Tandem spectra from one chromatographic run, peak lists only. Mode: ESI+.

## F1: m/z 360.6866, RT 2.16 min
110.0709 36
116.0678 17
120.0809 11
129.1012 18
139.0502 12
141.1009 25
166.0603 20
169.0970 17
171.0746 12
180.9998 10
209.0014 69
210.0009 11
211.1128 13
227.0092 11
281.0753 10
289.1113 13
299.0887 13
315.0413 27
316.0478 12
333.0518 100
334.0566 15
335.0891 12

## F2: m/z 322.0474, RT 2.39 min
120.0405 5
138.0915 5
183.0058 7
186.0069 5
201.0179 8
215.0338 16
216.0197 5
227.9848 13
229.9998 20
230.9810 5
233.0439 7
245.9956 27
248.0107 17
260.0108 67
261.0133 8
278.0215 62
279.0228 7
290.0224 59
291.0278 5
308.0317 100
309.0348 8
322.0463 50

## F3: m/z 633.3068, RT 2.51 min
86.0971 47
159.0762 25
185.1659 47
187.0717 57
199.0698 18
201.1215 49
217.0764 41
229.1168 44
235.0902 18
254.1030 18
272.1588 46
297.1705 19
300.1536 100
301.1569 27
316.1541 25
317.1215 18
317.1579 25
334.1573 22
399.2211 37
415.1805 32
430.1894 19
528.2720 25

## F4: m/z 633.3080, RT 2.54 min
86.0935 34
116.0669 17
159.0769 21
187.0712 31
197.1295 11
201.1230 27
202.1252 11
217.0823 28
229.1180 38
230.1230 14
235.0886 20
262.1411 11
272.1618 27
300.1537 100
315.6693 11
316.1163 17
399.2222 21
400.2353 17
401.1899 13
429.1950 14
436.1053 11
528.2688 13

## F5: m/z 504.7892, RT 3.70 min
110.0709 37
116.0710 26
120.0804 53
129.1020 22
133.0589 25
169.1327 25
197.1284 52
199.1088 64
213.0887 40
217.1347 22
226.1170 64
227.1031 76
230.1123 100
243.1350 37
245.1270 32
292.2032 31
325.1855 24
339.1994 32
345.1513 23
358.1953 42
468.2432 32
469.2311 32

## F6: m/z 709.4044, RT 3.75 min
101.0693 7
183.1492 10
187.1092 7
211.1433 7
215.1390 100
216.1416 17
226.1192 8
229.1530 8
230.1142 10
244.1281 8
258.1059 7
316.1862 8
331.1586 7
332.1924 7
340.1601 11
391.2332 8
453.2437 24
537.3030 9
538.3320 15
566.3281 23
567.3347 12
638.3477 16

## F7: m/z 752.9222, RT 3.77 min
173.1280 6
215.1387 100
216.1417 10
226.1182 24
230.1129 7
316.1846 12
340.1607 35
341.1642 6
357.1855 6
409.2434 6
425.2498 12
453.2448 25
454.2481 6
537.3013 8
540.2774 7
620.3362 7
635.3488 10
636.3386 6
638.3487 17
639.3500 5
653.3604 15
654.3626 9

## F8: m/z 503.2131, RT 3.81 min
130.0647 10
146.0595 4
148.0586 2
156.0789 6
159.0907 4
173.1267 2
183.0912 22
184.0757 57
185.0785 9
188.0699 9
199.1077 4
211.0866 2
215.1377 2
229.0971 100
229.1534 4
230.1008 12
231.1076 2
255.1480 3
257.0914 4
265.1329 2
283.1427 3
328.1642 3

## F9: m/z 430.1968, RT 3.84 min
110.0705 27
116.0698 34
144.0790 23
146.0590 25
159.0941 30
172.0960 29
183.1494 27
184.0744 100
188.0688 27
207.1086 29
214.0629 43
228.1573 23
233.0751 25
278.1515 27
296.1559 25
310.1614 31
316.1414 36
380.6574 50
381.1625 28
383.1932 28
423.2176 26
430.1949 24

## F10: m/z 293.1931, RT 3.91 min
86.0980 9
114.0909 15
128.0364 13
131.0932 10
139.0428 12
141.0412 9
157.0536 11
162.0817 11
171.0664 23
175.0599 12
189.0828 11
193.1223 16
194.0851 27
207.0872 14
212.0955 78
213.0984 18
216.0913 12
230.1064 100
231.1063 14
234.0956 13
248.1162 31
281.0371 10

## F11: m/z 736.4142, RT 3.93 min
116.0703 8
132.0811 13
183.1489 11
200.1382 7
201.1382 42
211.1422 10
213.1234 100
214.1253 17
229.1346 32
230.1358 4
257.1279 77
258.1314 10
326.2060 9
349.2227 19
377.2177 10
411.2029 19
412.2052 5
492.2774 5
593.3414 18
594.3483 7
621.3389 24
622.3395 13

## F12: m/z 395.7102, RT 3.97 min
91.0531 16
116.0678 16
120.0803 35
127.0853 30
136.0757 92
155.0811 41
217.1335 100
218.1368 15
227.1179 84
228.1189 16
229.1542 33
233.1270 62
234.1303 15
235.1062 15
245.1281 81
246.1343 15
255.1125 20
261.1219 84
284.1375 16
302.1485 25
318.1450 21
393.2133 21

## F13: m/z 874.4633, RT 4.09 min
134.0710 27
169.0950 14
211.1425 34
244.1298 18
247.1540 44
275.1491 43
326.2066 25
374.2161 19
381.1790 15
402.2098 21
408.1870 65
439.2893 15
485.2857 16
486.2874 15
521.2684 47
549.2651 100
550.2708 21
600.3474 57
601.3484 17
759.3997 36
760.3975 27
874.4645 73

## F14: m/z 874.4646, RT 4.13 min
183.1484 38
213.0903 26
213.1245 28
215.1384 32
229.1543 28
230.1133 49
244.1264 30
245.1244 34
247.1580 33
275.1511 41
326.2061 51
374.2163 44
402.2124 29
408.1873 63
436.1756 42
485.2925 26
521.2739 35
549.2662 76
600.3453 44
640.2192 30
759.3984 63
874.4669 100

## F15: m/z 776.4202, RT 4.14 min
169.1362 10
187.1083 11
197.1279 12
213.1206 8
217.1315 8
230.1123 19
242.1486 8
245.1122 100
296.1958 16
311.1720 7
314.1439 7
331.1589 9
342.1805 12
355.1606 13
395.2662 10
427.2697 8
583.3233 26
584.3212 8
626.3507 8
707.4033 13
708.4191 7
725.4183 20

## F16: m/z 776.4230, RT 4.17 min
169.1325 9
197.1282 8
230.1134 23
245.1129 100
246.1174 14
296.1950 16
298.1751 6
331.1614 11
342.1797 7
355.1599 6
395.2652 7
455.2635 9
472.2864 7
496.3097 6
527.2778 7
583.3220 28
584.3236 9
626.3486 7
707.4068 8
708.4001 5
725.4164 17
726.4168 5

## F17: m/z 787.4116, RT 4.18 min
86.0950 36
169.1314 26
181.0979 26
183.1506 34
197.1280 29
199.1055 30
202.1141 20
213.1233 48
217.1316 20
227.1025 23
229.1509 40
230.1141 100
231.1172 23
244.1264 30
245.1130 84
263.1392 24
296.1907 17
331.1612 43
344.1798 20
395.2670 20
425.2082 22
429.1786 21

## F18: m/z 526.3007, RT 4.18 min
86.0938 23
116.0715 28
130.0631 23
158.0818 31
159.0808 25
169.1328 25
171.0913 64
181.0979 25
183.1505 30
211.1440 24
215.1399 100
216.1425 34
225.1350 23
227.1541 80
229.1550 35
268.1446 41
284.1770 42
297.1260 35
312.1692 39
384.0880 23
395.2260 30
413.2135 35

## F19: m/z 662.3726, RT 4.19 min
86.0944 6
120.0799 7
181.0983 6
195.1138 7
197.1279 13
199.1087 8
217.1318 8
245.1123 100
246.1153 13
280.1660 5
296.1962 9
298.1758 24
342.1796 14
355.1626 8
395.2610 7
397.2426 19
455.2643 14
472.2937 5
496.3107 21
497.3144 7
583.3208 14
584.3267 12

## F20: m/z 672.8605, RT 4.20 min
116.0691 37
155.0816 41
155.1129 36
169.1320 92
171.1125 81
183.1477 67
197.1302 88
199.0700 49
199.1094 80
199.1434 34
217.1336 67
229.1531 44
244.1289 48
245.1160 100
263.1401 42
272.1705 35
296.1970 83
298.1777 76
326.2074 38
342.1851 39
397.2417 69
496.3135 37

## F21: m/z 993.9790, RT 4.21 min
110.0703 17
159.0934 7
203.1389 4
239.1121 4
267.1118 5
324.1413 4
359.2412 18
360.2440 7
472.3223 8
635.3868 11
793.4579 10
794.4585 6
878.4282 5
908.4786 4
909.4806 4
965.3951 7
979.4825 7
979.9835 7
980.4800 6
984.4717 5
984.9684 5
993.9802 100

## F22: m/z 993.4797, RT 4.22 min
110.0705 24
159.0914 6
267.1084 5
359.2389 16
360.2433 5
381.1665 4
472.3250 10
635.3846 15
636.3914 7
793.4549 18
794.4574 6
892.4174 4
908.4802 10
909.4875 4
949.4562 3
965.3889 6
979.4833 7
979.9800 6
980.4894 5
984.4778 5
984.9775 5
993.4805 100

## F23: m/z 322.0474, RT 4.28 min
153.9793 8
167.0112 8
171.0041 5
183.0088 8
186.0082 9
201.0172 7
215.0339 20
215.9847 5
227.9846 13
230.0003 20
230.9808 7
231.0303 7
245.9949 35
248.0122 17
260.0107 81
261.0000 10
278.0203 100
278.0538 6
290.0213 78
308.0318 100
309.0341 9
322.0475 46

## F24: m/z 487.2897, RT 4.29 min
110.0682 21
116.0687 27
129.0985 22
132.0787 28
169.1322 27
170.0577 48
184.0757 57
188.1425 100
189.1433 24
195.1164 23
215.1396 93
216.0530 24
216.1406 21
217.1712 21
229.0957 23
229.1342 68
245.1659 66
257.1299 22
273.1599 54
303.0791 23
325.1839 23
330.1406 23

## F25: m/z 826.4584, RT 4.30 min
169.1336 19
197.1280 19
199.1065 32
227.1026 60
229.1161 28
230.1128 40
296.1955 31
331.1621 17
342.1796 11
344.1808 100
345.1841 33
397.2449 17
454.2297 12
455.2605 25
583.3215 57
584.3240 23
608.3384 16
626.3474 18
707.4084 21
708.3994 11
725.4166 46
726.4189 16

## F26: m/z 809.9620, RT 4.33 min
169.1340 9
195.1111 11
197.1261 4
200.1407 4
215.1419 4
226.1122 4
229.1535 5
230.1146 5
245.1129 7
263.1380 38
264.1397 10
296.1969 4
308.1968 6
326.2040 5
360.1911 100
361.1936 16
368.2006 5
459.2571 5
537.3025 5
620.3403 5
621.3367 4
638.3530 7

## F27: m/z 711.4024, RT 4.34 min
120.0788 13
197.1289 20
199.1070 58
217.1337 13
227.1018 81
229.1167 30
229.1558 12
245.1296 17
247.1292 12
296.1974 29
298.1768 28
342.1786 20
344.1804 100
345.1837 21
395.2657 14
397.2448 51
455.2625 25
472.2897 11
496.3108 39
497.3130 20
583.3243 44
584.3251 16

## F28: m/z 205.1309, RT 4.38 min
77.0387 14
84.9609 11
87.0431 11
93.0329 15
103.0543 33
105.0390 11
105.0688 100
106.0520 10
106.0711 12
107.0739 11
113.0269 14
117.0576 14
118.0650 12
121.0653 11
122.0288 16
139.0487 10
143.0663 11
144.0441 19
144.0767 10
145.0758 13
150.0985 15
182.0114 11

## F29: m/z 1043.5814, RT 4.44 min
148.0603 4
200.1381 5
245.1129 100
246.1155 11
342.1810 10
355.1614 6
356.1523 4
373.1717 9
427.2690 3
455.2610 8
472.2953 6
486.2654 4
555.3278 3
583.3214 22
584.3268 11
638.3468 6
682.3884 3
827.4269 24
828.4320 12
829.4310 5
865.4725 5
1032.6060 6

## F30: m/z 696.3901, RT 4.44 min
101.0711 8
120.0799 13
155.1168 12
167.1185 10
183.1132 7
195.1138 11
197.1273 7
200.1393 41
217.1333 10
228.1336 13
245.1135 100
246.1175 9
308.1944 8
342.1809 22
343.1833 7
358.2106 7
427.2643 7
455.2617 13
537.2993 8
555.3291 7
583.3229 23
638.3478 13

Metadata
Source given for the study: environmental samples
Instrument: maXis
Preparation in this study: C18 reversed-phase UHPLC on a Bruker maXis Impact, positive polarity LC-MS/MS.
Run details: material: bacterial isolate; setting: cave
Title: Cave Bacteria Metabolic Profiling
Repository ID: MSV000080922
